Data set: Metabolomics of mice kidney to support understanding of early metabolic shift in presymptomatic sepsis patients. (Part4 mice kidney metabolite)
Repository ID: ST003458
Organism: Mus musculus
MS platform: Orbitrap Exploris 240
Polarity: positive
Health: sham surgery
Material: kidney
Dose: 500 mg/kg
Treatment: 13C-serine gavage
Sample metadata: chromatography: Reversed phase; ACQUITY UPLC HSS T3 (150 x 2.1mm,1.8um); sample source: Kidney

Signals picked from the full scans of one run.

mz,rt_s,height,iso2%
113.060,112,1.5e5,-
267.127,112,1.5e5,-
222.112,113,1.1e6,5
358.113,113,4.3e5,-
173.165,113,2.8e5,-
256.275,114,5.4e5,-
74.096,114,3.1e5,-
134.081,114,2.9e5,-
167.091,114,2.7e5,-
140.143,114,2.7e5,-
255.145,114,1.8e5,-
207.097,114,1.5e5,-
395.411,114,1.5e5,-
245.113,114,1.4e5,-
282.290,114,1.4e5,-
159.013,114,9.9e4,-
244.112,114,9.7e4,-
246.156,114,2.9e5,-
261.145,114,1.2e5,-
180.069,114,1.0e5,-
185.128,115,1.6e5,-
369.250,115,1.4e5,-
131.118,115,1.2e5,-
276.155,115,9.7e4,-
145.050,116,5.2e5,-
132.958,116,2.8e5,-
184.058,116,1.1e5,-
262.001,116,1.1e5,-
273.108,116,9.8e4,-
75.026,117,3.2e5,-
289.187,117,1.6e5,-
79.021,117,1.3e5,-
76.039,117,4.1e5,-
173.092,117,2.2e5,-
335.135,117,2.0e5,-
118.050,117,1.1e5,-
78.046,117,1.0e5,-
246.181,118,3.4e5,-
217.068,119,6.8e5,-
212.113,119,5.1e5,-
276.167,119,2.6e5,-
180.087,119,1.1e5,-
85.028,119,1.3e5,-
163.060,119,1.1e5,-
208.111,120,2.9e5,-
212.139,120,1.3e5,-
272.172,120,1.1e5,-
146.027,121,3.8e5,-
130.086,121,3.2e5,-
264.873,122,2.1e5,-
263.889,122,1.7e5,-
150.969,122,1.6e5,-
231.170,122,1.2e5,-
104.107,122,5.0e5,-
229.227,122,1.7e5,-
360.142,122,1.1e5,-
69.045,123,3.8e5,-
144.065,125,1.1e6,-
262.176,125,1.7e5,-
102.055,125,1.6e5,-
232.166,125,4.9e5,-
189.073,125,2.9e5,-
115.050,125,1.6e5,-
133.061,125,1.2e5,-
190.964,126,1.1e6,4
162.969,126,2.7e5,-
144.958,126,2.4e5,-
308.899,126,1.8e5,9
208.974,126,1.3e5,-
234.990,126,1.1e5,-
307.915,126,1.0e5,-
233.113,127,4.7e5,-
417.246,128,1.4e5,-
264.101,128,9.9e4,-
302.123,128,9.3e4,-
146.118,129,2.7e5,-
114.066,129,1.3e5,-
246.145,130,9.1e5,-
80.049,130,5.2e5,-
176.984,130,2.4e5,-
161.131,130,1.6e5,-
230.113,130,1.1e5,-
189.123,131,3.7e5,-
219.134,133,1.0e6,-
141.959,133,2.7e5,-
246.156,134,1.1e5,-
69.045,135,4.4e5,-
159.969,135,1.2e5,-
256.082,136,1.2e5,-
124.039,136,9.6e4,-
158.118,138,8.4e5,-
186.112,138,1.3e5,-
119.959,140,1.0e5,-
249.983,140,3.2e5,7
353.029,140,2.5e5,-
102.055,140,2.2e5,-
352.021,140,1.2e5,-
211.980,141,9.5e4,-
80.049,143,3.4e5,-
274.187,145,5.0e5,-
